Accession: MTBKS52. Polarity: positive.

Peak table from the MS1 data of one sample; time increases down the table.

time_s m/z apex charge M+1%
840 614.472 1.0e1 - -
840 100.952 9.1e0 - -
841 157.080 2.5e1 - -
841 593.561 9.3e0 - -
841 153.964 1.0e1 - -
842 256.909 1.2e1 - -
842 413.279 8.1e0 - -
842 243.883 5.3e1 - -
842 101.507 1.4e1 - -
842 114.014 1.4e1 - -
842 663.459 1.0e1 - -
842 183.960 9.1e0 - -
843 616.561 9.7e0 - -
843 223.982 2.3e1 - -
843 619.431 1.5e1 - -
844 165.986 2.6e1 - -
844 464.428 1.2e1 - -
845 707.483 1.4e1 - -
845 596.599 1.0e1 - -
845 592.552 9.4e0 - -
845 115.962 2.8e1 - -
845 618.604 1.5e1 - -
845 355.274 1.4e1 - -
845 100.957 1.1e1 - -
845 422.362 1.1e1 - -
846 140.994 4.4e1 - -
846 795.531 1.5e1 - -
846 138.969 1.3e1 - -
846 492.454 1.1e1 - -
846 486.103 1.2e1 - -
847 531.385 2.2e1 - -
847 538.538 1.6e1 - -
847 101.507 1.2e1 - -
847 182.962 4.3e1 - -
847 576.549 1.8e1 - -
847 464.418 1.4e1 - -
847 518.466 1.0e1 - -
847 546.498 9.2e0 - -
848 443.322 2.0e1 - -
848 510.498 1.1e1 - -
848 101.069 2.4e1 - -
849 158.959 2.4e1 - -
849 466.419 2.2e1 - -
849 157.080 2.1e1 - -
849 245.878 1.7e1 - -
850 154.958 1.4e1 - -
850 279.231 4.6e1 - -
850 100.008 1.3e1 - -
850 146.984 9.1e0 - -
850 574.518 9.1e0 - -
851 184.981 6.2e1 - -
851 112.515 3.4e1 - -
851 223.989 3.2e1 - -
851 184.984 6.5e1 - -
851 113.963 2.3e1 - -
851 604.559 1.8e1 - -
851 634.621 1.5e1 - -
852 464.431 9.1e0 - -
852 113.013 3.6e1 - -
852 110.016 1.9e1 - -
853 186.977 3.3e1 - -
853 662.652 1.1e1 - -
853 165.988 1.6e1 - -
853 143.068 1.5e1 - -
854 480.445 1.9e1 - -
854 492.448 1.8e1 - -
854 440.426 1.1e1 - -
854 588.545 1.1e1 - -
854 580.583 1.6e1 - -
854 480.454 1.6e1 - -
854 454.439 1.5e1 - -
854 144.982 1.4e1 - -
854 113.969 1.4e1 - -
855 138.978 1.4e1 - -
855 570.440 1.4e1 - -
855 100.011 1.7e1 - -
856 606.596 1.5e1 - -
856 182.959 4.7e1 - -
856 145.954 2.9e1 - -
856 594.586 2.4e1 - -
856 536.515 1.7e1 - -
856 622.628 1.3e1 - -
856 101.507 1.1e1 - -
856 100.955 1.0e1 - -
856 600.533 1.0e1 - -
856 593.570 1.0e1 - -
856 306.895 9.1e0 - -
858 243.884 4.6e1 - -
858 157.082 3.0e1 - -
858 182.963 3.9e1 - -
858 566.560 2.1e1 - -
858 245.884 1.9e1 - -
858 562.528 1.5e1 - -
858 117.958 1.1e1 - -
859 506.261 1.9e1 - -
859 608.592 1.7e1 - -
859 595.582 1.4e1 - -
859 442.429 1.1e1 - -
859 101.008 1.1e1 - -
859 112.517 3.2e1 - -
